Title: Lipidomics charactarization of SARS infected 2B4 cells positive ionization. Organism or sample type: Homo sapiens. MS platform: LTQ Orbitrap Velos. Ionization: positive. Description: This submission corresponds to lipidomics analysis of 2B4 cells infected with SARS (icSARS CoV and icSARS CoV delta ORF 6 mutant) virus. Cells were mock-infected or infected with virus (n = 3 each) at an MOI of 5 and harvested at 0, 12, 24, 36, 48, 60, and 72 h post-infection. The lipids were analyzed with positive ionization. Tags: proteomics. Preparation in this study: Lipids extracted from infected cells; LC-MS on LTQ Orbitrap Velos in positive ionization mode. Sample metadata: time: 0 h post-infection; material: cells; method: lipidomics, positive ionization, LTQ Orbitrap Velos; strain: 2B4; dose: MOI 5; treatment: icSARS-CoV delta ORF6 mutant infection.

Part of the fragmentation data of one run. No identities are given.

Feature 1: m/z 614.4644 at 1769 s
mz_array = np.array([597.382,596.278,579.438,578.334,558.450,557.466,481.337,358.159,328.325,327.230,275.053,271.255,270.213,269.231])
intensity_array = np.array([100,71,14,8,34,8,27,7,24,42,13,8,8,13])

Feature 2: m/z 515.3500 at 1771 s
mz_array = np.array([459.290,458.286,433.326,415.314,403.232,403.194,402.224,363.245,347.138,333.239,270.275])
intensity_array = np.array([100,29,6,11,14,14,11,5,3,4,2])

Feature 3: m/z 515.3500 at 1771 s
mz_array = np.array([459.980,459.257,458.320,457.344])
intensity_array = np.array([4,100,82,10])

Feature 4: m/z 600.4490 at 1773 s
mz_array = np.array([600.448,583.382,582.281,544.384,543.432,513.321,314.228,313.232,272.218,271.263,270.216,269.235,263.257,203.178])
intensity_array = np.array([28,19,29,21,3,20,61,100,3,3,7,9,3,3])

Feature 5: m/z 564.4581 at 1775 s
mz_array = np.array([547.391,546.438,508.421,423.365,321.175,270.247,265.119,221.078])
intensity_array = np.array([2,32,26,4,3,100,8,2])

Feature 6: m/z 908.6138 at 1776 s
mz_array = np.array([891.841,890.698,879.536,873.828,872.700,852.569,650.541,648.604,647.668,628.650,626.553,570.415,282.992,227.111])
intensity_array = np.array([11,64,17,14,14,14,25,100,18,12,17,23,27,14])

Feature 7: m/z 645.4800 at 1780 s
mz_array = np.array([645.488,636.959,628.457,627.527,609.578,589.370,585.531,503.351,475.333,377.189,341.315,184.012,133.074,132.064])
intensity_array = np.array([100,14,23,76,9,22,7,8,8,8,14,29,12,44])

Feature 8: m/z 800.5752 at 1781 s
mz_array = np.array([800.564,783.508,782.552,766.636,764.537,628.540,620.419,615.539,606.547,601.521,580.372,482.358,464.307,183.983])
intensity_array = np.array([5,5,100,4,9,8,9,14,6,9,24,7,10,55])

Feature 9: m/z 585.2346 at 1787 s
mz_array = np.array([568.240,567.607,566.511,529.365,528.404,473.258,374.342,339.954,323.133,299.269,298.217,297.123,270.235,211.147])
intensity_array = np.array([65,30,13,100,6,8,4,10,5,4,8,12,9,17])

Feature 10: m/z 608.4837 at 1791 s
mz_array = np.array([591.435,590.452,552.333,370.968,337.152,299.243,298.255,267.185,266.196,265.158])
intensity_array = np.array([5,27,5,2,6,7,100,2,3,3])

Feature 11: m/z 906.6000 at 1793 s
mz_array = np.array([897.781,889.661,888.580,877.608,860.616,850.464,847.679,777.295,721.559,646.377,645.564,546.404,309.226,184.029])
intensity_array = np.array([8,15,100,8,11,8,7,8,9,21,10,7,9,12])

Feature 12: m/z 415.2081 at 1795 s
mz_array = np.array([397.284,295.087,279.053,277.098,271.229,270.243,247.061,171.093,151.019,132.993,126.985,119.041,91.069])
intensity_array = np.array([8,27,3,8,7,28,3,13,2,5,7,100,3])

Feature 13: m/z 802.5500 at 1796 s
mz_array = np.array([785.520,784.621,783.544,766.624,729.476,728.660,617.545,603.561,561.202,220.143,219.122,203.078,185.017,184.035])
intensity_array = np.array([49,67,6,3,12,3,23,75,3,49,100,7,3,26])

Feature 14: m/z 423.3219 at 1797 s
mz_array = np.array([408.275,406.348,405.256,395.229,387.403,367.234,355.213,353.220,339.256,311.234])
intensity_array = np.array([33,5,47,12,4,100,4,4,7,5])

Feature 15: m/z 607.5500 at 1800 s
mz_array = np.array([607.550,590.494,589.502,561.550,551.350,547.440,342.289,337.152,322.240,298.277,268.217,267.209,266.199,265.209])
intensity_array = np.array([39,28,5,2,13,4,4,5,3,100,4,6,10,9])

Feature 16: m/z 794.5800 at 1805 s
mz_array = np.array([794.574,777.601,776.586,653.566,609.573,608.598,607.594,549.500,523.607,521.554,436.399,408.299,390.270,184.016])
intensity_array = np.array([22,21,100,46,83,29,42,20,36,18,34,38,16,94])

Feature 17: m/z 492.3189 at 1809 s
mz_array = np.array([476.212,475.289,474.364,473.541,456.421,437.291,436.275,435.179,419.228,316.318,288.274,286.237,270.264])
intensity_array = np.array([2,100,28,4,4,3,33,7,3,2,5,15,11])

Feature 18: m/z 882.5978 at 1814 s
mz_array = np.array([865.464,864.561,846.822,826.600,824.606,823.285,795.652,784.656,697.528,683.591,623.556,622.537,621.482,282.947])
intensity_array = np.array([20,88,10,9,15,15,26,10,9,15,15,100,13,25])

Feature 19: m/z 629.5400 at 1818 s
mz_array = np.array([611.533,573.455,555.533,345.246,343.286,342.281,341.306,289.219,271.215,270.197,269.186,267.239,203.124,163.074])
intensity_array = np.array([5,4,3,19,19,49,100,5,7,3,3,4,3,2])

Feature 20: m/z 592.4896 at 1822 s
mz_array = np.array([592.496,575.465,574.499,536.435,321.170,299.254,298.255,265.157])
intensity_array = np.array([100,3,15,1,7,3,38,1])

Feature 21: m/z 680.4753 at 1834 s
mz_array = np.array([663.507,662.490,645.548,624.397,623.321,607.452,596.404,595.478,578.395,568.302,540.394,539.447,500.514,184.013])
intensity_array = np.array([28,38,4,100,11,7,25,4,6,8,6,4,4,53])

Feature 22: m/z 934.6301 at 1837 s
mz_array = np.array([916.679,899.620,861.584,843.661,805.490,804.695,787.481,749.362,748.704,731.417,693.206,674.488,673.581,282.971])
intensity_array = np.array([27,20,8,7,20,8,11,100,9,25,28,67,16,9])

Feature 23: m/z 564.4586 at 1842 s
mz_array = np.array([547.338,546.455,528.314,508.402,507.471,321.173,270.834,270.221,265.102,254.236,221.053])
intensity_array = np.array([2,25,11,60,2,4,5,100,9,4,2])

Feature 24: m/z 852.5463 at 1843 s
mz_array = np.array([835.634,834.625,833.636,816.716,754.646,667.560,654.197,653.567,652.576,592.581,578.560,568.365,524.300,184.020])
intensity_array = np.array([2,32,5,2,2,7,3,89,5,2,2,3,2,100])

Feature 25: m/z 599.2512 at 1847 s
mz_array = np.array([582.194,581.280,571.450,543.339,542.344,525.404,343.195,339.927,313.231,269.185,225.130,203.124])
intensity_array = np.array([97,26,2,16,3,2,2,19,100,7,35,3])

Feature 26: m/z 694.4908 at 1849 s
mz_array = np.array([677.488,676.449,659.552,638.384,637.472,608.642,607.391,582.378,580.415,514.581,337.354,319.282,311.353,184.073])
intensity_array = np.array([11,25,4,32,4,3,100,4,3,4,6,4,3,17])

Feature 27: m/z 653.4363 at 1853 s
mz_array = np.array([635.444,625.355,597.321,533.312,517.345,515.308,369.239,367.277,365.205,342.223,341.254,259.098,251.078,199.055])
intensity_array = np.array([100,8,48,71,24,29,10,7,7,6,19,9,7,7])

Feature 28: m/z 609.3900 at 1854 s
mz_array = np.array([591.481,590.496,553.943,553.324,552.397,497.284,496.278,299.287,298.276])
intensity_array = np.array([4,3,6,100,24,8,4,5,17])

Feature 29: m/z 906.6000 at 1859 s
mz_array = np.array([889.785,888.668,871.680,870.667,862.828,847.712,846.743,821.449,808.571,707.621,646.522,298.073,283.021,184.214])
intensity_array = np.array([15,100,11,32,14,25,14,10,11,11,88,9,11,14])

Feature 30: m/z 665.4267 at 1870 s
mz_array = np.array([648.125,647.406,609.341,608.707,591.364,553.293,499.302,443.249])
intensity_array = np.array([4,100,47,2,11,4,3,4])

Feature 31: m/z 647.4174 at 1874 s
mz_array = np.array([630.414,629.517,628.627,592.354,591.344,536.281,535.279,480.206,479.213,423.137,379.349,183.975])
intensity_array = np.array([4,8,4,12,100,22,61,17,47,11,5,4])

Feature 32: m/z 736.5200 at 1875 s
mz_array = np.array([736.529,719.618,718.557,595.566,577.599,551.575,496.403,392.277,373.188,184.862,183.997])
intensity_array = np.array([18,3,19,4,3,3,3,2,2,3,100])

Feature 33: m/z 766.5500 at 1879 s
mz_array = np.array([749.532,748.567,707.531,706.482,668.376,625.543,581.636,406.259,403.270,377.343,364.254,186.091,185.016,184.027])
intensity_array = np.array([52,35,9,22,7,99,7,41,18,7,11,12,29,100])

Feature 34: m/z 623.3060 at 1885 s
mz_array = np.array([606.286,605.665,567.928,567.312,511.268,321.993,267.231])
intensity_array = np.array([55,9,6,100,10,15,32])

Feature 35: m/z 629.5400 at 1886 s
mz_array = np.array([629.542,612.402,611.482,573.525,555.557,345.243,343.252,342.255,341.264,289.180,271.154,270.157,267.208,203.102])
intensity_array = np.array([32,3,6,4,4,22,26,46,100,6,9,3,5,3])

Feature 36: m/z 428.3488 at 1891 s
mz_array = np.array([411.276,410.438,372.276,355.022,353.700,340.991,318.896,316.331,311.285,309.243,299.125,288.254,270.211,243.023])
intensity_array = np.array([23,26,5,100,7,11,6,5,9,3,64,17,4,13])

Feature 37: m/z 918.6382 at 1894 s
mz_array = np.array([900.703,733.427,732.801,677.997,677.248,623.399,622.186,621.218,619.871,567.429,565.179,511.310,455.221,399.222])
intensity_array = np.array([5,15,4,3,66,6,3,100,3,4,84,20,9,9])

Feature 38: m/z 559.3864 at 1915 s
mz_array = np.array([541.399,503.897,503.296,459.292,447.239,403.212,353.213,347.165,297.110,241.060])
intensity_array = np.array([3,4,100,24,5,17,3,3,5,2])

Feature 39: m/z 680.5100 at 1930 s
mz_array = np.array([663.451,662.448,624.370,500.451,185.994,184.988,184.003])
intensity_array = np.array([2,4,12,3,14,31,100])

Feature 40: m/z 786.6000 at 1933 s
mz_array = np.array([769.500,768.602,727.616,645.535,632.670,601.533,529.436,522.415,184.949,184.000])
intensity_array = np.array([4,45,3,18,2,20,3,4,4,100])

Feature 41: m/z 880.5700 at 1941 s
mz_array = np.array([863.688,862.553,821.586,793.638,695.709,681.589,617.480,570.473,569.344,552.304,551.332,185.959,184.953,183.994])
intensity_array = np.array([8,33,4,5,4,15,3,3,3,3,2,8,22,100])

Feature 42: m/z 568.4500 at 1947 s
mz_array = np.array([550.432,522.435,512.252,316.266,298.266,297.122])
intensity_array = np.array([6,3,10,3,100,6])

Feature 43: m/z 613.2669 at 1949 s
mz_array = np.array([596.176,557.325,340.003,327.331,239.198])
intensity_array = np.array([100,2,16,3,42])

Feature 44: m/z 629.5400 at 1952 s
mz_array = np.array([629.546,611.380,573.431,555.496,345.253,343.270,342.272,341.267,327.303,289.206,271.192,267.168,203.090,163.084])
intensity_array = np.array([34,7,4,4,28,23,44,100,4,7,10,5,3,3])

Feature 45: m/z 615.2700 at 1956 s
mz_array = np.array([598.244,597.551,596.548,559.454,341.983,341.112,339.917,241.183,240.203,239.178])
intensity_array = np.array([100,13,2,2,11,7,5,12,11,25])

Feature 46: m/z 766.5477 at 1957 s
mz_array = np.array([766.556,749.496,748.546,706.590,679.459,668.473,625.525,406.250,403.238,390.208,377.228,375.267,364.194,183.977])
intensity_array = np.array([16,31,38,13,5,5,77,7,27,4,8,4,9,100])

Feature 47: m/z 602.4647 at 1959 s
mz_array = np.array([593.569,585.533,584.536,570.504,567.350,546.320,515.420,342.382,341.359,314.283,313.304,265.266,263.271,247.231])
intensity_array = np.array([11,7,18,100,4,16,4,4,5,8,7,10,5,4])

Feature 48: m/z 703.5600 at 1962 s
mz_array = np.array([685.556,185.984,185.006,184.022])
intensity_array = np.array([20,10,25,100])

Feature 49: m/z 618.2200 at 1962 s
mz_array = np.array([601.321,600.490,599.592,582.594,562.440,561.364,558.491,557.515,342.300,341.290,339.130,333.319,280.182,279.290])
intensity_array = np.array([59,75,71,11,63,30,22,11,36,100,14,11,21,13])

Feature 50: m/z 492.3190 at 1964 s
mz_array = np.array([475.323,474.469,473.485,455.459,446.313,445.357,437.180,436.277,435.311,404.121,280.264,254.267])
intensity_array = np.array([48,100,2,2,6,4,24,18,5,2,3,5])

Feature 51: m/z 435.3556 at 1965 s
mz_array = np.array([435.358,418.285,417.321,407.419,399.438,393.330,379.166,323.135,314.336,267.244,210.976,168.962,119.113,99.044])
intensity_array = np.array([52,8,49,7,8,9,100,68,9,6,14,7,6,16])

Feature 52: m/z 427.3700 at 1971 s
mz_array = np.array([409.352,371.226,315.219,297.144,287.195,269.161,203.094,185.086,129.013])
intensity_array = np.array([2,2,100,28,6,38,16,47,5])

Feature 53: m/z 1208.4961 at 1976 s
mz_array = np.array([1191.891,1190.777,1189.854,1168.277,1134.815,1087.736,1034.502,929.763,893.372,890.399,869.591,701.635,395.251,289.161])
intensity_array = np.array([38,72,100,25,32,20,18,19,42,25,25,17,21,19])

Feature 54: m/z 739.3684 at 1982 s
mz_array = np.array([722.315,680.487,603.507,365.297,184.967,184.028])
intensity_array = np.array([100,11,2,5,2,14])

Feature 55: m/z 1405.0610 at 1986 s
mz_array = np.array([887.587,884.642,718.545,715.585,704.534,703.518,702.484,701.556])
intensity_array = np.array([100,2,8,3,70,2,3,60])

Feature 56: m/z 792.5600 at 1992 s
mz_array = np.array([792.549,774.627,651.605,607.573,606.568,605.534,184.022])
intensity_array = np.array([3,6,4,100,17,13,32])

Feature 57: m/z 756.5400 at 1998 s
mz_array = np.array([756.530,738.498,697.474,615.464,255.172,185.996,184.990,183.993])
intensity_array = np.array([2,4,4,6,10,11,28,100])

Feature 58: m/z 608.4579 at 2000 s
mz_array = np.array([591.501,590.477,552.340,506.428,298.264,184.017])
intensity_array = np.array([3,100,12,3,2,15])

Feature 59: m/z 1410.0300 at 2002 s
mz_array = np.array([1351.087,889.681,888.672,732.533,731.579,730.608,720.692,719.676,718.535,706.534,705.558,704.559,679.600,678.535])
intensity_array = np.array([5,3,5,4,5,5,8,14,7,59,100,56,6,3])

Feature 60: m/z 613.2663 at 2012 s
mz_array = np.array([596.181,595.064,557.415,339.949,239.166])
intensity_array = np.array([100,5,4,16,44])

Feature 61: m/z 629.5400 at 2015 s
mz_array = np.array([612.433,611.495,573.429,555.518,345.262,343.266,342.269,341.274,289.222,271.163,270.161,267.214,175.065,163.090])
intensity_array = np.array([3,8,6,3,24,26,45,100,7,9,3,5,3,3])

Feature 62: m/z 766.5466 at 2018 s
mz_array = np.array([749.499,748.520,707.476,706.446,679.445,625.516,583.427,406.291,403.248,377.315,375.228,364.211,184.969,184.002])
intensity_array = np.array([31,24,4,12,72,66,4,4,17,4,5,6,4,100])

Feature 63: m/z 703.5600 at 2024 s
mz_array = np.array([685.607,186.101,185.018,184.027])
intensity_array = np.array([18,12,31,100])

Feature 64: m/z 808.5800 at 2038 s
mz_array = np.array([791.510,790.580,749.598,678.486,667.606,666.493,650.452,649.458,623.504,621.455,537.380,482.360,184.985,184.005])
intensity_array = np.array([6,100,4,5,8,7,26,15,11,9,7,29,6,96])

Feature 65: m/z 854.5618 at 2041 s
mz_array = np.array([837.624,836.623,835.641,795.515,794.486,670.469,669.526,655.585,568.396,184.801,183.966])
intensity_array = np.array([4,15,3,10,22,5,6,52,2,2,100])

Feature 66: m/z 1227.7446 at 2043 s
mz_array = np.array([1209.851,1164.852,1154.756,1098.696,1042.646,1024.680,1006.747,986.665,968.600,900.623,862.711,844.653,753.511,520.599])
intensity_array = np.array([100,22,81,67,34,35,45,22,20,29,24,38,19,24])

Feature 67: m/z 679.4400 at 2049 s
mz_array = np.array([662.541,661.453,660.693,623.980,623.365,607.341,605.433,595.371,567.306,185.975,184.981,183.999])
intensity_array = np.array([3,100,3,2,59,8,9,23,7,3,18,98])

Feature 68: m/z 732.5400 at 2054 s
mz_array = np.array([186.010,185.008,184.014])
intensity_array = np.array([11,25,100])

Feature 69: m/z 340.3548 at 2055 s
mz_array = np.array([323.303,322.304,305.268,304.278,284.152,266.211,265.224,248.267,247.211,149.100,135.068,121.055,95.080,81.084])
intensity_array = np.array([26,100,12,50,19,19,48,10,24,13,17,11,11,10])

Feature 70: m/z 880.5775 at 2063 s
mz_array = np.array([863.714,862.588,821.586,793.491,718.579,695.659,681.684,621.574,570.419,556.519,550.407,538.538,184.849,184.003])
intensity_array = np.array([5,14,5,9,10,4,4,8,4,85,4,6,3,100])

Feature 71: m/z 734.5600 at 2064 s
mz_array = np.array([716.562,691.535,593.528,549.490,496.399,480.352,185.994,185.010,184.009])
intensity_array = np.array([12,3,9,6,3,18,4,7,100])

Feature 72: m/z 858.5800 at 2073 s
mz_array = np.array([841.673,840.508,799.618,771.659,674.531,673.577,659.627,651.593,599.516,577.725,282.965,186.007,185.026,184.029])
intensity_array = np.array([4,8,3,8,3,16,3,2,2,3,8,6,22,100])

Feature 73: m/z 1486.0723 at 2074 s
mz_array = np.array([1427.039,939.655,913.677,782.677,781.656,780.557,770.573,757.485,756.543,744.571,730.573,705.575])
intensity_array = np.array([7,6,4,4,4,2,14,3,100,14,85,3])

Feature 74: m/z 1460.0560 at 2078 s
mz_array = np.array([1401.062,939.804,913.695,887.662,770.629,757.473,756.528,744.615,731.188,730.554,729.934,718.666,704.547])
intensity_array = np.array([4,3,7,3,8,3,50,13,4,100,3,6,46])

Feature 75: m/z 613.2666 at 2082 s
mz_array = np.array([596.877,596.124,594.570,557.332,556.346,501.324,339.956,327.248,269.185,239.168])
intensity_array = np.array([4,100,5,27,7,3,14,10,2,38])

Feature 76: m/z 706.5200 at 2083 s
mz_array = np.array([688.515,185.991,184.994,184.019])
intensity_array = np.array([3,10,26,100])

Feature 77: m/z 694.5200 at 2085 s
mz_array = np.array([676.484,638.453,570.463,359.306,337.226,336.188,185.977,184.989,184.000])
intensity_array = np.array([4,11,4,3,4,7,16,31,100])

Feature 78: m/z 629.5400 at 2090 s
mz_array = np.array([629.541,611.395,573.429,555.479,345.255,343.275,342.281,341.273,289.224,271.186,270.180,267.237,203.123,163.090])
intensity_array = np.array([31,6,6,4,25,26,47,100,7,9,3,5,3,3])

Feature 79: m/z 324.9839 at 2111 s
mz_array = np.array([309.989,307.163,306.281,297.322,293.233,283.210,269.174,255.204,251.211,233.258,211.040,151.134,149.158,121.123])
intensity_array = np.array([18,100,19,21,17,38,99,21,10,11,10,11,12,17])

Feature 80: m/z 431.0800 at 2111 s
mz_array = np.array([360.985,342.983,342.000,340.999])
intensity_array = np.array([5,100,16,16])

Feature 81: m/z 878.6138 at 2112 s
mz_array = np.array([861.563,860.603,820.598,819.506,716.682,698.541,695.481,605.589,579.532,577.616,554.559,536.495,518.496,183.999])
intensity_array = np.array([5,100,5,73,2,4,12,7,5,5,6,29,3,6])

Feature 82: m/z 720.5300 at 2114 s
mz_array = np.array([702.548,362.215,359.210,185.995,184.982,183.996])
intensity_array = np.array([9,16,5,9,26,100])

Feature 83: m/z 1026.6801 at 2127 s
mz_array = np.array([1009.828,1008.741,941.599,892.617,864.513,846.818,841.680,702.558,682.521,540.627,539.549,522.492,521.578,520.597])
intensity_array = np.array([10,100,2,2,13,9,4,5,3,6,3,14,9,9])

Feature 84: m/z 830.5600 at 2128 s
mz_array = np.array([812.594,772.490,771.490,770.450,668.740,647.541,646.593,645.588,631.534,544.407,184.851,183.976])
intensity_array = np.array([6,3,28,21,7,5,4,14,20,2,3,100])

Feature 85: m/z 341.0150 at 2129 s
mz_array = np.array([327.036,325.942,324.953,323.322,322.212,305.286,285.208,284.150,267.284,266.211,249.248,248.197,123.141,109.060])
intensity_array = np.array([3,17,100,12,3,3,20,9,8,7,3,6,2,4])

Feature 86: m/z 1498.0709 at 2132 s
mz_array = np.array([1439.077,963.671,901.666,806.630,794.681,780.561,732.553,718.534,692.600])
intensity_array = np.array([6,6,4,7,11,100,11,74,4])

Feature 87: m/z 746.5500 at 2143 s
mz_array = np.array([729.356,728.465,622.586,605.543,408.345,388.221,386.176,361.285,359.212,339.306,185.984,184.985,183.979])
intensity_array = np.array([3,9,4,9,3,34,10,2,7,2,9,23,100])

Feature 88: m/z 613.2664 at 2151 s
mz_array = np.array([596.893,596.108,594.636,557.356,556.368,501.370,339.957,327.263,269.221,239.168])
intensity_array = np.array([3,100,4,77,4,7,15,12,3,38])

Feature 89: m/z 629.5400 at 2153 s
mz_array = np.array([612.480,611.498,573.497,555.499,345.259,343.286,342.283,341.292,289.190,271.185,270.250,267.236,203.129,163.127])
intensity_array = np.array([4,6,6,4,25,26,42,100,7,9,3,5,3,3])

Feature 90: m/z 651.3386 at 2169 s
mz_array = np.array([634.251,632.769,595.376,594.264,357.006,341.294,321.987,295.253,277.246,184.024])
intensity_array = np.array([100,3,21,3,3,7,35,74,8,4])

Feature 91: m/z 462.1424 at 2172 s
mz_array = np.array([445.111,444.475,443.386,429.091,406.299])
intensity_array = np.array([100,13,2,2,5])
